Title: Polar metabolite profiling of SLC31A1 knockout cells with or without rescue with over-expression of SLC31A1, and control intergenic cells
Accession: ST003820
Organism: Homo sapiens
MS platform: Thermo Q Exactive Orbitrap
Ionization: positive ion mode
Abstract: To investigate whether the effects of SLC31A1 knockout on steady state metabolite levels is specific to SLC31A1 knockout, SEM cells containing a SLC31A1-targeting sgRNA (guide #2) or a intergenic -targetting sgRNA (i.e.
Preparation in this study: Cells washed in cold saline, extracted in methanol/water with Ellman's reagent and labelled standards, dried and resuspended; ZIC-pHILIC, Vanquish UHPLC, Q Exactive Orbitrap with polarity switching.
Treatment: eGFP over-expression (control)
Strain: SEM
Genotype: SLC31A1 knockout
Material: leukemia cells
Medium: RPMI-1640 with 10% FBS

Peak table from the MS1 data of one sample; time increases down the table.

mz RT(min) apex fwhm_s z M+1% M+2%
410.969 6.96 9.0e5 11 - - -
370.016 6.96 7.2e5 8 - - -
267.109 6.96 6.5e5 8 - - -
227.043 6.96 5.6e5 6 - - -
806.942 6.96 4.8e5 10 - - -
367.198 6.96 4.8e5 10 - - -
268.090 6.96 4.2e5 6 - - -
433.139 6.96 4.1e5 8 - - -
107.060 6.96 2.6e5 16 - - -
242.113 6.96 2.2e5 8 - - -
383.151 6.96 2.1e5 29 - - -
184.144 6.96 1.9e5 25 - - -
234.077 6.99 2.5e6 13 1 8 12
161.092 6.99 2.3e6 27 - - -
280.090 6.99 2.1e6 6 - - -
559.999 6.99 1.5e6 8 1 26 41
176.037 6.99 1.5e6 10 - - -
258.108 6.99 1.4e6 8 - - -
228.098 6.99 1.4e6 8 - - -
365.997 6.99 1.1e6 10 1 31 -
172.060 6.99 1.1e6 11 - - -
119.016 6.99 1.1e6 8 - - -
148.050 6.99 1.0e6 8 - - -
144.065 6.99 1.0e6 10 - - -
208.064 6.99 1.0e6 8 - - -
215.066 6.99 9.5e5 10 - - -
185.056 6.99 9.1e5 14 - - -
192.086 6.99 8.6e5 10 - - -
165.027 6.99 8.0e5 8 - - -
230.113 6.99 7.8e5 13 - - -
776.968 6.99 7.4e5 6 - - -
209.067 6.99 6.6e5 8 - - -
254.073 6.99 6.5e5 10 - - -
169.061 6.99 6.2e5 11 - - -
388.987 6.99 6.0e5 6 - - -
213.087 6.99 5.6e5 10 - - -
341.182 6.99 5.5e5 14 - - -
306.040 6.99 5.4e5 8 - - -
250.051 6.99 5.0e5 14 - - -
284.160 6.99 4.9e5 14 - - -
492.961 6.99 4.4e5 6 - - -
488.006 6.99 4.2e5 6 - - -
202.071 6.99 4.0e5 22 - - -
135.055 6.99 4.0e5 6 - - -
296.064 6.99 4.0e5 6 - - -
84.044 6.99 3.8e5 16 - - -
170.081 6.99 3.7e5 10 - - -
186.076 6.99 3.7e5 14 - - -
327.166 6.99 3.5e5 10 - - -
136.043 6.99 3.4e5 6 - - -
293.023 6.99 3.0e5 6 - - -
304.051 6.99 2.9e5 13 - - -
430.001 6.99 2.9e5 8 - - -
267.098 6.99 2.6e5 6 - - -
180.077 6.99 2.6e5 13 - - -
233.113 6.99 2.6e5 17 - - -
142.086 6.99 2.5e5 16 - - -
206.066 6.99 2.5e5 8 - - -
226.071 6.99 2.5e5 8 - - -
181.061 6.99 2.4e5 11 - - -
215.103 6.99 2.3e5 21 - - -
245.149 6.99 2.3e5 45 - - -
248.113 6.99 2.1e5 11 - - -
84.081 6.99 2.1e5 24 - - -
271.092 6.99 1.8e5 18 - - -
336.064 6.99 1.8e5 8 - - -
426.943 6.99 1.7e5 6 - - -
113.034 7.01 2.7e6 8 - - -
261.144 7.01 2.0e6 11 1 9 -
205.082 7.01 1.7e6 10 - - -
162.076 7.01 1.6e6 11 - - -
198.055 7.01 1.3e6 16 - - -
231.097 7.01 1.2e6 10 - - -
154.050 7.01 1.0e6 10 - - -
336.023 7.01 9.9e5 14 - - -
188.055 7.01 8.6e5 10 - - -
121.040 7.01 7.6e5 8 - - -
109.076 7.01 6.9e5 11 - - -
288.203 7.01 6.5e5 14 - - -
86.060 7.01 6.3e5 72 - - -
158.027 7.01 5.6e5 11 - - -
153.066 7.01 5.5e5 10 - - -
148.060 7.01 5.1e5 8 - - -
184.071 7.01 4.9e5 11 - - -
245.077 7.01 4.8e5 11 - - -
173.092 7.01 4.7e5 16 - - -
160.097 7.01 4.3e5 21 - - -
183.076 7.01 4.1e5 16 - - -
74.024 7.01 3.7e5 13 - - -
138.055 7.01 3.7e5 11 - - -
162.112 7.01 3.5e5 14 - - -
144.102 7.01 3.5e5 21 - - -
168.011 7.01 3.3e5 11 - - -
243.038 7.01 3.0e5 8 - - -
160.060 7.01 2.8e5 17 - - -
244.129 7.01 2.7e5 43 - - -
128.071 7.01 2.4e5 17 - - -
100.112 7.01 2.4e5 87 - - -
146.081 7.01 2.4e5 21 - - -
175.071 7.01 2.3e5 10 - - -
243.097 7.01 2.3e5 14 - - -
179.042 7.01 2.2e5 6 - - -
400.027 7.01 2.2e5 13 - - -
259.092 7.01 2.1e5 13 - - -
212.103 7.01 1.8e5 24 - - -
114.091 7.04 2.0e6 75 1 8 -
217.118 7.04 1.5e6 16 1 10 -
129.102 7.04 7.7e5 19 - - -
172.108 7.04 4.6e5 22 - - -
132.065 7.04 4.4e5 19 - - -
134.081 7.04 3.7e5 26 - - -
174.076 7.04 2.9e5 19 - - -
126.055 7.04 2.3e5 40 - - -
171.040 7.04 2.1e5 8 - - -
224.092 7.04 1.8e5 10 - - -
158.045 7.07 4.7e5 8 - - -
170.100 7.07 3.3e5 10 - - -
147.076 7.07 2.8e5 17 - - -
146.027 7.09 5.8e5 14 - - -
171.090 7.09 5.6e5 13 - - -
126.102 7.09 3.9e5 27 - - -
118.090 7.09 3.6e5 13 - - -
229.118 7.09 3.1e5 16 - - -
119.083 7.09 2.8e5 11 - - -
198.112 7.09 2.7e5 102 - - -
362.232 7.09 2.6e5 6 - - -
191.093 7.09 2.3e5 11 - - -
120.102 7.09 2.2e5 19 - - -
156.138 7.09 2.1e5 67 - - -
193.159 7.09 1.9e5 65 - - -
146.154 7.09 1.9e5 21 - - -
310.201 7.09 1.8e5 57 - - -
182.048 7.12 1.7e6 11 - - -
123.097 7.12 1.7e6 11 - - -
128.082 7.12 8.0e5 11 - - -
261.108 7.12 7.0e5 21 - - -
168.138 7.12 6.1e5 108 - - -
356.218 7.12 5.5e5 10 - - -
332.134 7.12 5.4e5 14 - - -
159.113 7.12 5.3e5 17 - - -
404.034 7.12 4.1e5 13 - - -
155.107 7.12 4.1e5 94 - - -
257.186 7.12 3.7e5 17 - - -
165.127 7.12 3.5e5 13 - - -
128.107 7.12 3.4e5 97 - - -
178.107 7.12 3.2e5 11 - - -
76.088 7.12 3.2e5 11 - - -
147.983 7.12 2.2e5 8 - - -
415.211 7.12 2.2e5 8 - - -
357.177 7.12 2.1e5 11 - - -
392.288 7.12 1.9e5 17 - - -
279.159 7.12 1.9e5 10 - - -
244.118 7.12 1.9e5 10 - - -
181.108 7.12 1.8e5 11 - - -
73.076 7.15 2.1e6 24 - - -
118.082 7.15 7.1e5 11 - - -
142.134 7.15 5.8e5 64 - - -
206.987 7.15 4.2e5 8 - - -
140.034 7.15 4.1e5 10 - - -
118.092 7.15 3.5e5 10 - - -
96.081 7.15 3.4e5 13 - - -
201.160 7.15 3.0e5 21 - - -
255.043 7.15 2.8e5 11 - - -
118.120 7.15 2.1e5 8 - - -
184.108 7.15 1.9e5 10 - - -
150.066 7.15 1.7e5 10 - - -
118.091 7.17 6.1e5 11 - - -
282.083 7.17 5.6e5 8 - - -
207.062 7.17 1.9e5 8 - - -
217.082 7.20 5.4e5 21 - - -
204.087 7.20 5.3e5 27 - - -
260.197 7.20 3.3e5 35 - - -
284.070 7.20 2.6e5 10 - - -
204.159 7.23 3.2e5 14 - - -
299.118 7.25 3.2e5 22 - - -
219.019 7.28 9.2e5 22 - - -
354.202 7.28 4.9e5 24 - - -
169.097 7.28 2.7e5 16 - - -
122.089 7.30 8.1e5 11 - - -
244.094 7.30 6.0e5 17 - - -
229.082 7.30 5.8e5 14 - - -
147.047 7.30 3.7e5 13 - - -
116.081 7.33 7.8e5 14 - - -
310.176 7.33 6.3e5 30 - - -
778.516 7.33 4.1e5 16 - - -
501.390 7.33 3.4e5 19 - - -
116.062 7.36 1.6e6 16 - - -
116.080 7.36 1.6e6 16 - - -
116.106 7.36 1.3e6 5 - - -
116.060 7.36 1.3e6 19 - - -
137.034 7.36 1.1e6 13 - - -
116.086 7.36 9.6e5 16 - - -
116.052 7.36 8.4e5 13 - - -
122.080 7.36 7.3e5 16 - - -
116.040 7.36 7.2e5 11 - - -
116.207 7.36 5.6e5 16 - - -
116.091 7.36 5.1e5 19 - - -
163.111 7.36 2.9e5 21 - - -
207.626 7.36 2.6e5 13 - - -
176.092 7.38 1.9e6 24 - - -
